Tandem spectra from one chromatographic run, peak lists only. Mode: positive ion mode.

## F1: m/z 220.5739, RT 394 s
peakList = {77.0398: 90, 95.0498: 101, 105.0354: 957, 106.0398: 90, 116.9996: 89, 149.9859: 51, 150.9839: 245, 151.9857: 46, 160.9908: 173, 168.9981: 130, 179.0013: 428, 184.0051: 53, 197.0120: 665, 198.0155: 59, 212.9918: 60, 215.0238: 999, 216.0249: 65}

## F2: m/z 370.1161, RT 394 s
peakList = {77.0412: 35, 95.0527: 34, 105.0034: 22, 105.0343: 999, 106.0375: 76, 137.0004: 72, 150.9837: 28, 153.9938: 28, 163.0752: 335, 164.0823: 26, 164.9998: 27, 168.9963: 37, 180.9763: 22, 181.0155: 32, 182.9762: 25, 191.0128: 44, 209.0276: 99, 210.0378: 24, 210.9948: 36, 212.9854: 85, 230.9954: 23, 235.0051: 25, 253.0174: 132, 257.0093: 24, 259.0063: 22, 367.1454: 37}

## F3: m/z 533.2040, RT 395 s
peakList = {105.0343: 751, 106.0380: 69, 149.0603: 24, 160.9901: 23, 163.0756: 657, 164.0789: 100, 179.0009: 44, 197.0125: 65, 215.0245: 107, 255.0575: 29, 295.0857: 21, 301.1089: 28, 313.0935: 21, 319.0516: 23, 341.0734: 21, 359.0855: 70, 362.1293: 825, 363.1334: 71, 399.1126: 112, 400.1164: 20, 503.1424: 999, 504.1450: 311, 505.1446: 65, 507.1342: 33, 521.1545: 134, 522.1542: 23, 530.3492: 22, 531.3673: 143}

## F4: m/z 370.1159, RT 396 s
peakList = {95.0485: 60, 105.0344: 999, 106.0378: 54, 153.9938: 56, 163.0756: 336, 164.0812: 47, 191.0075: 55, 209.0222: 53, 210.9903: 79, 212.9912: 52, 253.0162: 217, 367.1437: 53, 368.1456: 47}

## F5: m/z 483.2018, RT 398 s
peakList = {105.0347: 116, 133.0864: 51, 149.0610: 43, 163.0744: 91, 197.0053: 40, 233.0776: 133, 273.1072: 53, 359.1877: 80, 362.1251: 45, 365.1504: 73, 480.2059: 41, 481.2259: 251, 483.2010: 999}

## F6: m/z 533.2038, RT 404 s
peakList = {105.0343: 874, 106.0375: 85, 149.0601: 47, 163.0759: 998, 164.0792: 119, 179.0023: 67, 197.0128: 101, 209.0669: 35, 215.0235: 144, 240.0923: 57, 249.0973: 35, 295.0867: 41, 301.1104: 321, 302.1125: 33, 319.0487: 34, 341.0739: 48, 359.0821: 46, 362.1293: 966, 363.1324: 127, 381.1033: 186, 382.1073: 48, 399.1140: 585, 400.1166: 133, 503.1408: 999, 504.1446: 307, 505.1455: 61, 521.1515: 309, 522.1547: 96}

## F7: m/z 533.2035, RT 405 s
peakList = {105.0342: 805, 106.0377: 60, 149.0603: 71, 163.0759: 983, 164.0793: 105, 179.0025: 56, 197.0130: 92, 209.0657: 37, 215.0235: 131, 240.0924: 42, 249.0960: 38, 295.0868: 40, 301.1105: 347, 302.1131: 35, 313.0970: 34, 319.0506: 57, 341.0727: 37, 362.1291: 892, 363.1322: 110, 381.1035: 184, 382.1054: 44, 399.1137: 570, 400.1168: 136, 503.1407: 999, 504.1440: 299, 505.1456: 66, 521.1511: 274, 522.1557: 76}

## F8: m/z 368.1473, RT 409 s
peakList = {95.0499: 34, 105.0344: 717, 106.0372: 61, 163.0760: 383, 164.0782: 47, 209.0231: 22, 212.9844: 27, 243.0995: 44, 244.1044: 53, 253.0161: 47, 365.1379: 279, 366.1412: 999, 368.1420: 38}

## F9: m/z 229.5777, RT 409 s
peakList = {77.0405: 68, 95.0501: 135, 105.0345: 717, 106.0408: 44, 160.9915: 251, 179.0032: 450, 180.0034: 50, 197.0126: 723, 198.0168: 39, 211.0298: 45, 215.0232: 999, 216.0250: 82, 217.0258: 32}

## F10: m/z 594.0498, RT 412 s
peakList = {80.0568: 121, 89.0624: 554, 102.0696: 221, 121.0670: 459, 124.0832: 334, 133.0881: 999, 144.0804: 327, 146.0970: 251, 147.0838: 234, 149.0997: 152, 165.0942: 211, 166.0933: 266, 177.1157: 607, 188.1063: 227, 221.1437: 165, 247.2106: 584, 248.2147: 140, 291.2383: 305, 363.1858: 196, 407.2135: 407, 451.2384: 471, 452.2419: 145, 495.2675: 277, 496.2696: 132, 591.4172: 179, 592.3602: 126}

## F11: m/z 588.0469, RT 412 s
peakList = {85.1036: 89, 87.0480: 119, 89.0622: 423, 102.0698: 337, 121.0672: 548, 124.0837: 353, 133.0882: 999, 144.0789: 131, 146.0979: 171, 147.0826: 197, 149.0973: 86, 155.1020: 92, 165.0933: 264, 166.0945: 97, 177.1152: 482, 221.1427: 90, 242.2882: 245, 243.2913: 178, 247.2106: 493, 248.2123: 83, 291.2360: 301, 363.1861: 105, 407.2122: 278, 451.2398: 330, 452.2384: 80, 495.2634: 239, 539.2916: 106, 585.4090: 81}

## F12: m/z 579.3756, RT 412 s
peakList = {87.0474: 99, 89.0614: 460, 102.0688: 199, 121.0666: 506, 124.0830: 241, 133.0878: 999, 144.0788: 253, 146.0967: 149, 147.0825: 205, 149.1011: 92, 165.0947: 133, 166.0925: 153, 177.1146: 522, 188.1066: 119, 221.1429: 103, 247.2101: 621, 248.2146: 95, 291.2362: 237, 363.1847: 135, 407.2105: 338, 451.2407: 374, 495.2640: 287, 525.2952: 98}

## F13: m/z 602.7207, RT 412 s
peakList = {85.1040: 75, 89.0623: 494, 102.0697: 163, 121.0665: 357, 124.0833: 276, 131.0735: 99, 133.0875: 847, 144.0786: 170, 146.0967: 84, 147.0816: 203, 149.0980: 84, 155.1030: 73, 165.0940: 139, 166.0916: 131, 177.1145: 274, 188.1056: 83, 221.1443: 113, 247.2105: 400, 261.1143: 193, 291.2381: 278, 292.2419: 68, 363.1808: 89, 365.1432: 999, 366.1466: 255, 407.2114: 268, 451.2397: 229, 495.2659: 227, 539.2913: 76}

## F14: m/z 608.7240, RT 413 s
peakList = {89.0611: 523, 102.0697: 272, 121.0666: 541, 124.0819: 133, 133.0873: 999, 135.0831: 111, 144.0808: 427, 147.0827: 202, 165.0957: 143, 166.0937: 264, 177.1139: 456, 188.1093: 149, 210.1220: 144, 221.1436: 164, 247.2100: 568, 291.2372: 375, 363.1864: 145, 407.2140: 379, 451.2381: 398, 495.2662: 312, 496.2701: 184, 539.2892: 113, 605.4366: 289, 606.4401: 221}

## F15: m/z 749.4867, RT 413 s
peakList = {87.0477: 100, 89.0634: 436, 102.0715: 222, 121.0686: 260, 124.0851: 226, 133.0900: 999, 144.0820: 239, 146.0987: 144, 147.0864: 161, 155.1035: 203, 165.0953: 223, 166.0958: 244, 175.1040: 94, 177.1185: 582, 188.1086: 133, 210.1259: 92, 221.1462: 161, 247.2137: 590, 248.2172: 132, 291.2411: 491, 292.2462: 113, 407.2190: 159, 451.2459: 205, 495.2726: 152, 746.4629: 613, 746.9686: 600, 747.4720: 374, 747.9843: 115}

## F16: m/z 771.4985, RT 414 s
peakList = {89.0632: 46, 102.0714: 20, 121.0683: 27, 124.0850: 29, 131.0742: 14, 133.0903: 135, 144.0815: 38, 146.0988: 19, 147.0851: 16, 155.1036: 24, 165.0960: 28, 166.0961: 31, 175.1017: 16, 177.1176: 73, 188.1095: 23, 221.1462: 19, 247.2137: 87, 248.2183: 14, 291.2416: 75, 407.2198: 24, 427.1201: 24, 451.2468: 34, 495.2706: 18, 768.4772: 107, 768.9833: 97, 769.4941: 52, 769.9948: 23, 771.4871: 999}

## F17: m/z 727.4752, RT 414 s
peakList = {87.0473: 114, 89.0632: 373, 102.0710: 163, 121.0683: 316, 124.0843: 230, 133.0903: 999, 134.0943: 88, 144.0813: 221, 146.0983: 165, 147.0844: 132, 155.1039: 221, 165.0965: 195, 166.0963: 207, 175.1030: 95, 177.1185: 521, 188.1083: 117, 221.1456: 123, 247.2135: 619, 248.2164: 110, 291.2413: 500, 292.2453: 138, 407.2176: 171, 451.2470: 194, 495.2754: 120, 724.4507: 761, 724.9540: 590, 725.4565: 377, 725.9627: 147}

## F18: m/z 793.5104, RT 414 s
peakList = {89.0633: 51, 102.0716: 16, 121.0689: 27, 124.0849: 21, 131.0737: 12, 133.0904: 146, 144.0817: 51, 146.0993: 14, 147.0861: 12, 149.1009: 12, 155.1029: 15, 165.0968: 22, 166.0951: 39, 177.1182: 59, 188.1091: 26, 210.1236: 16, 221.1461: 24, 247.2137: 72, 248.2175: 15, 291.2411: 64, 363.1891: 13, 407.2166: 26, 451.2452: 31, 495.2741: 26, 790.4917: 104, 791.0000: 107, 791.5080: 64, 793.5011: 999}

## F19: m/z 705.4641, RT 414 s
peakList = {133.0902: 29, 163.0804: 35, 365.1486: 999, 366.1518: 196, 702.4359: 23}

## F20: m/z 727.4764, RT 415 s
peakList = {87.0480: 80, 89.0637: 508, 102.0721: 170, 121.0695: 259, 124.0858: 227, 131.0752: 84, 133.0909: 999, 144.0819: 263, 146.0999: 115, 147.0869: 172, 155.1045: 141, 165.0978: 177, 166.0969: 208, 177.1188: 495, 188.1108: 150, 221.1473: 166, 247.2152: 638, 248.2191: 130, 291.2427: 492, 292.2470: 107, 363.1929: 85, 407.2201: 198, 451.2483: 226, 495.2771: 170, 724.4539: 847, 724.9587: 747, 725.4595: 403, 725.9614: 144}

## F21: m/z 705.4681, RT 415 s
peakList = {89.0638: 24, 133.0910: 62, 163.0814: 31, 177.1193: 33, 247.2150: 38, 291.2426: 30, 365.1505: 999, 366.1538: 191, 702.4421: 58, 702.9427: 45, 703.4448: 23}

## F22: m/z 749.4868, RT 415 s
peakList = {89.0641: 47, 102.0719: 17, 121.0694: 23, 124.0859: 27, 133.0910: 108, 144.0824: 37, 146.0987: 12, 147.0867: 14, 155.1053: 17, 165.0968: 17, 166.0963: 32, 177.1185: 59, 188.1106: 23, 210.1257: 12, 221.1475: 20, 247.2151: 68, 248.2199: 14, 291.2431: 56, 292.2450: 11, 363.1893: 10, 407.2201: 26, 451.2478: 28, 495.2770: 16, 746.4702: 91, 746.9733: 82, 747.4756: 42, 747.9755: 18, 749.4771: 999}

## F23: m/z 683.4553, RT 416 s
peakList = {89.0639: 423, 102.0719: 185, 121.0702: 343, 124.0857: 243, 133.0912: 959, 144.0819: 209, 146.1001: 166, 147.0865: 149, 155.1052: 132, 165.0983: 209, 166.0966: 211, 177.1195: 508, 188.1106: 105, 221.1474: 116, 247.2152: 617, 248.2193: 116, 291.2434: 467, 292.2465: 93, 338.1227: 97, 365.1512: 196, 366.1548: 210, 407.2197: 172, 451.2470: 196, 495.2748: 158, 680.4260: 999, 680.9290: 762, 681.4300: 452, 681.9284: 97}

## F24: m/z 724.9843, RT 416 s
peakList = {87.0486: 117, 89.0639: 425, 102.0720: 151, 121.0697: 237, 124.0854: 196, 133.0910: 999, 134.0947: 83, 144.0818: 221, 146.0988: 140, 147.0849: 139, 149.1018: 95, 155.1040: 148, 165.0978: 172, 166.0969: 215, 175.1039: 95, 177.1191: 552, 188.1108: 141, 210.1255: 78, 221.1468: 152, 247.2146: 643, 248.2199: 119, 291.2431: 598, 292.2456: 136, 363.1927: 97, 365.1511: 105, 407.2188: 182, 451.2480: 220, 495.2745: 173}

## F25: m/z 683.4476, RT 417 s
peakList = {89.0638: 38, 102.0718: 13, 121.0697: 30, 124.0858: 20, 133.0911: 87, 144.0828: 23, 147.0870: 13, 155.1043: 9, 165.0979: 17, 166.0965: 19, 177.1194: 42, 188.1100: 9, 221.1471: 10, 247.2157: 60, 248.2199: 14, 291.2440: 41, 292.2470: 9, 363.1925: 10, 365.1512: 17, 366.1528: 18, 407.2217: 20, 451.2503: 20, 495.2776: 15, 680.4288: 90, 680.9298: 73, 681.4319: 35, 681.9272: 12, 683.4376: 999}

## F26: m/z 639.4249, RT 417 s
peakList = {85.1050: 67, 89.0638: 312, 102.0724: 166, 121.0702: 352, 124.0859: 183, 133.0917: 801, 134.0942: 67, 144.0832: 180, 146.1004: 109, 147.0874: 157, 149.1000: 77, 155.1054: 99, 165.0981: 185, 166.0982: 127, 177.1189: 367, 188.1099: 70, 221.1477: 80, 247.2155: 542, 248.2195: 109, 291.2436: 347, 292.2474: 72, 407.2209: 129, 451.2492: 190, 495.2780: 105, 636.4006: 999, 636.9019: 719, 637.4024: 404, 637.9026: 101}

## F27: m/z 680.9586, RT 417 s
peakList = {85.1062: 73, 89.0639: 384, 102.0726: 144, 121.0700: 290, 124.0860: 166, 133.0909: 771, 144.0828: 253, 146.0996: 98, 147.0851: 121, 149.1035: 107, 155.1050: 81, 165.0973: 188, 166.0969: 226, 177.1195: 442, 188.1090: 82, 210.1266: 68, 221.1472: 134, 247.2162: 535, 248.2198: 106, 291.2444: 422, 292.2476: 75, 337.1183: 372, 363.1916: 69, 365.1516: 999, 366.1555: 215, 407.2200: 190, 451.2483: 176, 495.2785: 189}

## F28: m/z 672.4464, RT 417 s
peakList = {85.1061: 122, 89.0640: 544, 121.0700: 357, 133.0914: 999, 144.0829: 375, 147.0863: 230, 149.1018: 106, 165.0982: 282, 166.0974: 384, 177.1202: 482, 188.1107: 148, 221.1479: 166, 247.2157: 758, 248.2200: 191, 291.2431: 580, 292.2480: 154, 363.1927: 140, 407.2209: 447, 451.2493: 552, 452.2542: 137, 495.2759: 435, 539.3060: 143, 639.4074: 129, 647.3938: 248, 647.8926: 190, 669.4115: 322, 669.9118: 172, 670.4150: 149}

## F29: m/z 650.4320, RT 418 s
peakList = {89.0639: 451, 121.0705: 331, 133.0917: 999, 144.0827: 306, 147.0856: 180, 149.1010: 121, 165.0981: 190, 166.0971: 210, 177.1196: 506, 184.0801: 108, 221.1485: 171, 247.2158: 714, 248.2210: 140, 291.2440: 514, 292.2489: 112, 337.1195: 570, 363.1927: 172, 407.2215: 344, 408.2245: 124, 451.2490: 522, 452.2515: 129, 495.2764: 308, 496.2845: 140, 539.3072: 141, 625.3804: 108, 647.4000: 270, 647.9034: 120, 648.4017: 109}

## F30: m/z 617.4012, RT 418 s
peakList = {89.0638: 33, 102.0722: 17, 121.0699: 31, 124.0859: 19, 133.0909: 64, 144.0829: 18, 147.0864: 14, 165.0976: 15, 166.0970: 16, 177.1195: 34, 247.2153: 46, 248.2200: 8, 291.2432: 28, 393.9867: 12, 407.2211: 20, 413.9947: 8, 451.2499: 17, 456.0075: 10, 476.0160: 13, 478.0077: 18, 495.2758: 12, 540.0270: 51, 558.0411: 22, 614.3856: 112, 614.8864: 70, 615.3892: 35, 615.8904: 10, 617.3944: 999}

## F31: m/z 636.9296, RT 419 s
peakList = {89.0646: 526, 102.0715: 172, 121.0703: 481, 124.0860: 221, 131.0756: 102, 133.0914: 999, 144.0832: 374, 146.1013: 113, 147.0862: 185, 149.1017: 120, 155.1051: 91, 165.0981: 223, 166.0966: 300, 177.1192: 597, 188.1100: 137, 210.1243: 145, 221.1482: 139, 247.2150: 786, 248.2183: 138, 291.2437: 553, 292.2462: 98, 363.1944: 132, 407.2213: 251, 451.2495: 300, 495.2774: 212, 539.3032: 95}

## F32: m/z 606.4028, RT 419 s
peakList = {85.1049: 123, 89.0633: 444, 121.0688: 278, 131.0762: 133, 133.0913: 999, 144.0825: 353, 147.0853: 211, 149.1012: 187, 165.0972: 198, 166.0960: 207, 177.1191: 452, 221.1464: 127, 247.2154: 761, 248.2220: 122, 291.2427: 431, 292.2473: 130, 363.1948: 172, 365.1501: 154, 366.1562: 111, 407.2210: 582, 408.2228: 135, 451.2488: 634, 452.2530: 155, 495.2789: 369, 539.3044: 159, 581.3505: 224, 581.8521: 151, 603.3690: 222}

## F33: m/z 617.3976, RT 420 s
peakList = {89.0638: 33, 102.0712: 10, 121.0696: 33, 124.0858: 16, 133.0909: 70, 144.0825: 24, 147.0851: 13, 149.1022: 10, 165.0977: 11, 166.0956: 15, 177.1186: 26, 247.2148: 44, 291.2425: 26, 393.9860: 15, 407.2197: 18, 415.9908: 15, 451.2479: 18, 456.0032: 13, 476.0110: 18, 478.0070: 39, 495.2758: 10, 540.0277: 78, 558.0374: 30, 614.3840: 110, 614.8863: 62, 615.3895: 41, 615.8866: 12, 617.3931: 999}

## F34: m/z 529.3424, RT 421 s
peakList = {89.0644: 37, 102.0716: 17, 121.0695: 69, 124.0858: 10, 133.0915: 62, 135.0880: 10, 144.0827: 19, 147.0855: 17, 149.1023: 10, 165.0966: 21, 166.0981: 8, 177.1189: 37, 209.1249: 8, 247.2143: 59, 248.2168: 13, 277.1040: 8, 284.1490: 8, 291.2430: 21, 363.1891: 9, 407.2196: 25, 451.2487: 26, 495.2733: 15, 526.3299: 127, 526.8303: 95, 527.3320: 57, 527.8330: 12, 529.3376: 999}

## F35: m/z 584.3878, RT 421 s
peakList = {85.1058: 172, 87.0465: 147, 89.0638: 574, 121.0691: 281, 133.0903: 999, 144.0818: 317, 147.0863: 122, 163.1179: 126, 165.0979: 208, 166.0964: 204, 177.1173: 391, 221.1472: 134, 247.2159: 583, 248.2188: 216, 291.2412: 473, 363.1913: 171, 407.2180: 571, 451.2477: 571, 452.2566: 188, 495.2764: 312, 539.3026: 130, 551.3517: 128, 559.3289: 169, 559.8358: 175, 581.0266: 347, 581.3566: 544, 581.7029: 144, 582.3580: 149}

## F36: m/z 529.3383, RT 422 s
peakList = {87.0482: 11, 89.0641: 33, 102.0733: 16, 121.0694: 62, 122.0690: 9, 124.0860: 13, 133.0902: 60, 135.0850: 13, 146.1008: 8, 147.0851: 14, 149.1021: 14, 163.1157: 12, 165.0980: 9, 166.0981: 11, 177.1192: 21, 233.0843: 12, 247.2146: 38, 248.2181: 9, 291.2420: 24, 407.2169: 32, 419.2451: 8, 451.2495: 25, 495.2778: 15, 526.3282: 143, 526.8286: 86, 527.3337: 44, 527.8290: 14, 529.3362: 999}

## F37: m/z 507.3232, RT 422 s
peakList = {89.0636: 37, 121.0690: 49, 133.0912: 67, 146.0999: 14, 147.0838: 28, 149.0658: 18, 149.0996: 14, 165.0977: 25, 166.0978: 14, 177.1194: 33, 207.0612: 23, 247.2157: 57, 251.0860: 31, 277.1080: 30, 287.1583: 22, 291.2455: 19, 331.1827: 14, 407.2182: 24, 451.2473: 32, 495.2758: 16, 504.3145: 154, 504.8165: 102, 505.3105: 228, 507.3227: 999}

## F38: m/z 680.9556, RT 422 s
peakList = {89.0632: 150, 102.0719: 49, 121.0690: 137, 124.0864: 45, 133.0902: 426, 135.0834: 40, 144.0820: 167, 146.0997: 45, 147.0851: 59, 155.1017: 40, 165.0976: 70, 166.0961: 139, 177.1178: 226, 188.1107: 99, 210.1266: 57, 221.1468: 47, 247.2148: 284, 248.2193: 64, 291.2431: 242, 292.2465: 56, 337.1167: 449, 338.1204: 81, 365.1496: 999, 366.1534: 187, 407.2208: 119, 451.2484: 122, 495.2759: 76, 678.4767: 44}

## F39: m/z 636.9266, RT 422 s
peakList = {89.0640: 394, 102.0721: 152, 121.0688: 387, 124.0852: 145, 133.0906: 999, 144.0826: 361, 146.0989: 97, 147.0859: 207, 149.1025: 128, 155.1052: 106, 165.0973: 235, 166.0964: 214, 177.1185: 468, 184.0804: 161, 188.1085: 121, 210.1256: 95, 221.1471: 163, 247.2145: 605, 248.2170: 107, 291.2428: 454, 292.2463: 94, 337.1152: 274, 338.1216: 97, 407.2205: 223, 451.2476: 237, 495.2758: 195, 539.3013: 84, 633.4423: 117}

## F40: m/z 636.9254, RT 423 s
peakList = {89.0636: 463, 102.0721: 160, 121.0689: 348, 124.0855: 182, 133.0910: 999, 144.0812: 412, 147.0857: 219, 149.0990: 122, 165.0968: 223, 166.0961: 228, 177.1189: 503, 184.0778: 208, 188.1111: 108, 209.1234: 99, 210.1242: 114, 221.1477: 192, 247.2140: 788, 248.2175: 129, 291.2421: 600, 292.2444: 124, 337.1145: 447, 338.1194: 225, 363.1909: 104, 407.2187: 292, 419.2377: 100, 451.2467: 311, 495.2759: 234, 633.4352: 240}

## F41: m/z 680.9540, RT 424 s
peakList = {89.0636: 106, 121.0693: 59, 124.0858: 27, 133.0908: 263, 144.0813: 72, 147.0836: 54, 149.0999: 41, 165.0967: 73, 166.0959: 58, 177.1174: 143, 184.0783: 32, 221.1466: 36, 247.2136: 198, 248.2182: 29, 291.2419: 170, 292.2459: 52, 337.1169: 455, 338.1194: 124, 365.1489: 999, 366.1511: 222, 367.1578: 34, 407.2130: 40, 451.2448: 74, 452.2457: 28, 495.2751: 40, 661.4769: 42, 677.4683: 58, 678.4998: 54}

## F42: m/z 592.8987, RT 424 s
peakList = {85.1065: 214, 87.0470: 103, 89.0632: 626, 102.0724: 206, 121.0687: 632, 124.0845: 159, 133.0902: 999, 135.0858: 130, 144.0824: 444, 147.0838: 305, 149.1004: 184, 165.0960: 244, 166.0962: 293, 177.1177: 515, 188.1075: 163, 221.1456: 143, 247.2140: 786, 248.2177: 117, 291.2422: 715, 292.2431: 101, 363.1940: 127, 407.2197: 258, 408.2245: 114, 451.2467: 362, 495.2746: 284, 589.4119: 137, 590.4077: 104}

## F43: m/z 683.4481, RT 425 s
peakList = {89.0633: 19, 121.0676: 8, 133.0900: 29, 135.0840: 5, 144.0793: 10, 147.0844: 7, 149.0989: 6, 165.0944: 9, 166.0979: 6, 177.1178: 17, 188.1063: 6, 221.1436: 5, 247.2137: 17, 291.2417: 11, 292.2437: 6, 337.1163: 24, 338.1161: 16, 365.1478: 39, 366.1522: 40, 367.1564: 8, 407.2157: 10, 451.2527: 7, 680.4229: 24, 680.9265: 17, 681.4362: 15, 683.4510: 999}

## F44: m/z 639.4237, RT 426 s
peakList = {89.0629: 16, 121.0671: 7, 133.0895: 25, 144.0788: 5, 149.1015: 6, 166.0947: 10, 177.1185: 11, 184.0806: 6, 247.2111: 13, 248.2199: 5, 291.2396: 8, 407.2183: 8, 451.2426: 7, 636.3923: 27, 636.8956: 12, 637.3989: 13, 639.4238: 999}

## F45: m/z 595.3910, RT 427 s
peakList = {89.0626: 13, 102.0723: 6, 121.0693: 14, 133.0891: 26, 144.0807: 7, 149.0655: 9, 163.0799: 6, 165.0962: 7, 166.0963: 8, 177.1165: 9, 247.2110: 10, 291.2402: 8, 407.2212: 7, 451.2448: 6, 509.2928: 5, 592.3640: 33, 592.8660: 19, 593.3699: 12, 595.3958: 999}

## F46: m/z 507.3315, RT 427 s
peakList = {89.0640: 165, 93.0735: 156, 121.0682: 438, 133.0904: 340, 142.0643: 220, 149.0632: 239, 155.0740: 218, 177.1181: 198, 247.2133: 281, 381.2007: 357, 407.2184: 187, 421.2344: 372, 451.2424: 298, 495.2720: 212, 504.3108: 999, 504.8108: 672, 505.3146: 733}

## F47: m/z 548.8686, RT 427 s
peakList = {89.0627: 598, 121.0688: 658, 133.0908: 943, 144.0825: 162, 149.0630: 178, 163.1149: 140, 165.0946: 360, 177.1149: 370, 186.0953: 121, 199.0982: 136, 209.1227: 169, 221.1455: 176, 247.2128: 999, 248.2161: 190, 291.2403: 779, 292.2465: 155, 337.1155: 918, 338.1170: 250, 403.2379: 190, 407.2183: 160, 451.2461: 257, 465.2546: 242, 495.2709: 158, 529.3857: 294, 545.3845: 214, 546.3779: 387, 546.5033: 458, 547.3389: 165}

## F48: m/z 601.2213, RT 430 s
peakList = {89.0621: 7, 121.0683: 8, 133.0881: 13, 149.0623: 9, 163.0794: 11, 177.1182: 12, 233.0847: 171, 234.0867: 19, 261.1184: 20, 261.2270: 7, 305.2540: 6, 365.1472: 35, 381.1051: 211, 382.1089: 52, 383.1131: 7, 421.1379: 6, 451.2433: 7, 479.1805: 61, 480.1827: 15, 495.2723: 5, 598.3984: 6, 599.3748: 13, 601.2225: 999}

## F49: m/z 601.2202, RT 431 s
peakList = {89.0617: 13, 102.0724: 6, 105.0377: 6, 133.0877: 25, 149.0644: 8, 163.0798: 6, 177.1175: 8, 233.0846: 148, 234.0876: 22, 261.1173: 19, 261.2270: 6, 365.1464: 24, 366.1476: 5, 381.1051: 187, 382.1062: 37, 409.1382: 9, 421.1389: 10, 479.1795: 126, 480.1837: 36, 481.1875: 6, 599.3737: 17, 601.2208: 999}

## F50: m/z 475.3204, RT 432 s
peakList = {89.0630: 44, 124.0840: 17, 133.0897: 50, 161.0641: 17, 251.0870: 21, 289.1696: 17, 335.2051: 16, 347.1382: 17, 375.2091: 16, 419.2884: 22, 433.1933: 20, 449.1759: 23, 450.2955: 17, 451.2127: 19, 471.1908: 15, 472.3085: 171, 472.8083: 127, 473.3570: 558, 475.3181: 999}

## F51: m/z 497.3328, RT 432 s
peakList = {89.0624: 43, 102.0691: 22, 133.0874: 28, 177.1147: 12, 207.0590: 13, 233.0773: 11, 241.2239: 18, 251.0889: 15, 261.1158: 23, 375.2126: 18, 415.1894: 23, 433.2015: 43, 451.2154: 25, 494.3234: 132, 494.8267: 92, 495.3134: 42, 497.3324: 999}

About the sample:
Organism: Homo sapiens
MS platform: maXis
Preparation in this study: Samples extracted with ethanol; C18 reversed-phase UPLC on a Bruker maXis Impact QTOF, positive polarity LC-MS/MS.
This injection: material: skin swab; method: C18 RP-UPLC maXis Impact positive mode; clinical group: healthy late preterm infant
MassIVE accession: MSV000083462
